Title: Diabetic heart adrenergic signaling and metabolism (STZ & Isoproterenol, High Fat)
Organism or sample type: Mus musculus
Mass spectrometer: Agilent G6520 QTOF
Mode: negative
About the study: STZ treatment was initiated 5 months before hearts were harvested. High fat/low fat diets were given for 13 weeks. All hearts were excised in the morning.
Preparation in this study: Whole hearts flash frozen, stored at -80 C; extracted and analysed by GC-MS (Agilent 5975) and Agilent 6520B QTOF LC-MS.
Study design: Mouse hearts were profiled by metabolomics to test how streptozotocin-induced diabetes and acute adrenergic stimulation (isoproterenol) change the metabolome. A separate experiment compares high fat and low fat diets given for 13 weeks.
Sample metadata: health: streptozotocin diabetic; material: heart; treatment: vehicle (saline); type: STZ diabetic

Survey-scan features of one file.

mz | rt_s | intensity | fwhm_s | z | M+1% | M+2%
325.020 | 711 | 1.3e3 | 5 | - | - | -
214.856 | 712 | 9.6e2 | 8 | - | - | -
792.546 | 714 | 1.3e3 | 151 | - | - | -
820.431 | 714 | 9.7e2 | 23 | 1 | 64 | -
154.932 | 715 | 1.7e3 | 12 | - | - | -
846.482 | 715 | 1.0e3 | 9 | - | - | -
214.859 | 718 | 1.1e3 | 21 | - | - | -
262.860 | 718 | 1.0e3 | 31 | - | - | -
204.902 | 719 | 3.8e3 | 122 | - | - | -
862.433 | 720 | 1.0e3 | 24 | - | - | -
132.932 | 722 | 1.3e3 | 14 | - | - | -
188.928 | 722 | 9.5e2 | 10 | - | - | -
836.415 | 722 | 9.3e2 | 76 | - | - | -
179.045 | 723 | 1.2e3 | 14 | - | - | -
280.829 | 723 | 1.1e3 | 13 | - | - | -
318.828 | 723 | 8.1e2 | 25 | - | - | -
136.925 | 724 | 8.2e2 | 18 | - | - | -
232.828 | 725 | 9.6e2 | 16 | - | - | -
280.223 | 727 | 1.4e3 | 65 | - | - | -
862.437 | 728 | 1.3e3 | 83 | - | - | -
214.858 | 728 | 1.1e3 | 16 | - | - | -
165.029 | 728 | 8.8e2 | 8 | - | - | -
154.934 | 730 | 1.8e3 | 13 | - | - | -
156.991 | 731 | 2.8e3 | 5 | - | - | -
381.068 | 731 | 2.7e3 | 9 | 1 | 19 | -
278.043 | 731 | 1.9e3 | 9 | - | - | -
233.036 | 731 | 1.6e3 | 9 | - | - | -
117.009 | 731 | 1.1e3 | 7 | - | - | -
208.951 | 731 | 1.0e3 | 7 | - | - | -
846.484 | 731 | 8.4e2 | 20 | - | - | -
172.969 | 732 | 3.6e3 | 6 | - | - | -
75.004 | 732 | 8.7e2 | 10 | - | - | -
380.074 | 732 | 8.4e2 | 11 | - | - | -
238.994 | 732 | 8.3e2 | 6 | - | - | -
241.046 | 734 | 2.2e3 | 10 | - | - | -
180.941 | 734 | 1.1e3 | 102 | - | - | -
196.902 | 734 | 8.1e2 | 22 | - | - | -
203.093 | 735 | 4.0e3 | 12 | 1 | 14 | -
156.986 | 735 | 2.7e3 | 4 | - | - | -
278.834 | 736 | 2.3e3 | 124 | - | - | -
225.079 | 736 | 1.6e3 | 6 | - | - | -
288.788 | 736 | 9.3e2 | 25 | - | - | -
350.770 | 737 | 1.2e3 | 20 | - | - | -
94.974 | 737 | 9.7e2 | 32 | - | - | -
108.895 | 738 | 4.4e3 | 116 | - | - | -
310.779 | 738 | 1.8e3 | 17 | - | - | -
176.035 | 738 | 9.5e2 | 50 | - | - | -
112.889 | 738 | 9.2e2 | 61 | - | - | -
370.735 | 739 | 1.2e3 | 26 | - | - | -
326.831 | 739 | 8.5e2 | 15 | - | - | -
628.531 | 740 | 8.8e2 | 30 | - | - | -
165.031 | 741 | 1.1e3 | 15 | - | - | -
354.761 | 741 | 1.0e3 | 23 | - | - | -
110.892 | 742 | 3.5e3 | 118 | - | - | -
188.894 | 742 | 1.5e3 | 8 | - | - | -
270.832 | 742 | 9.9e2 | 10 | - | - | -
214.861 | 743 | 1.1e3 | 45 | - | - | -
252.053 | 744 | 3.1e3 | 46 | - | - | -
378.088 | 744 | 1.2e3 | 10 | - | - | -
280.832 | 744 | 1.1e3 | 25 | - | - | -
170.997 | 744 | 1.0e3 | 7 | - | - | -
426.698 | 744 | 1.0e3 | 29 | - | - | -
232.826 | 744 | 9.3e2 | 25 | - | - | -
772.500 | 745 | 1.8e3 | 168 | - | - | -
146.091 | 746 | 9.0e2 | 28 | - | - | -
846.447 | 746 | 8.8e2 | 7 | - | - | -
219.016 | 746 | 8.3e2 | 7 | - | - | -
154.935 | 747 | 2.2e3 | 11 | - | - | -
260.867 | 747 | 1.3e3 | 53 | - | - | -
312.782 | 747 | 1.3e3 | 9 | - | - | -
288.791 | 749 | 1.0e3 | 66 | - | - | -
247.030 | 750 | 1.6e3 | 21 | - | - | -
219.021 | 750 | 1.0e3 | 11 | - | - | -
503.252 | 750 | 9.3e2 | 16 | - | - | -
324.003 | 751 | 4.6e3 | 11 | - | - | -
233.972 | 751 | 3.3e3 | 10 | - | - | -
361.975 | 751 | 2.7e3 | 9 | - | - | -
187.989 | 751 | 2.4e3 | 10 | - | - | -
325.011 | 751 | 1.3e3 | 11 | - | - | -
419.920 | 751 | 1.1e3 | 11 | - | - | -
417.928 | 751 | 1.1e3 | 13 | - | - | -
384.021 | 752 | 2.1e3 | 9 | - | - | -
344.004 | 752 | 1.9e3 | 11 | - | - | -
188.896 | 752 | 1.4e3 | 11 | - | - | -
307.905 | 752 | 8.6e2 | 9 | - | - | -
324.001 | 753 | 4.6e3 | 11 | - | - | -
308.029 | 753 | 2.8e3 | 10 | - | - | -
203.964 | 753 | 2.2e3 | 11 | - | - | -
487.262 | 753 | 1.8e3 | 14 | - | - | -
214.863 | 753 | 1.0e3 | 6 | - | - | -
603.938 | 753 | 8.9e2 | 32 | - | - | -
435.894 | 753 | 8.3e2 | 8 | - | - | -
417.922 | 753 | 8.1e2 | 10 | - | - | -
156.982 | 754 | 3.5e3 | 77 | - | - | -
489.252 | 754 | 1.1e3 | 37 | - | - | -
215.021 | 754 | 9.7e2 | 26 | - | - | -
270.836 | 754 | 9.1e2 | 10 | - | - | -
938.965 | 754 | 8.3e2 | 82 | - | - | -
181.018 | 755 | 4.6e3 | 41 | - | - | -
515.256 | 755 | 8.9e2 | 9 | - | - | -
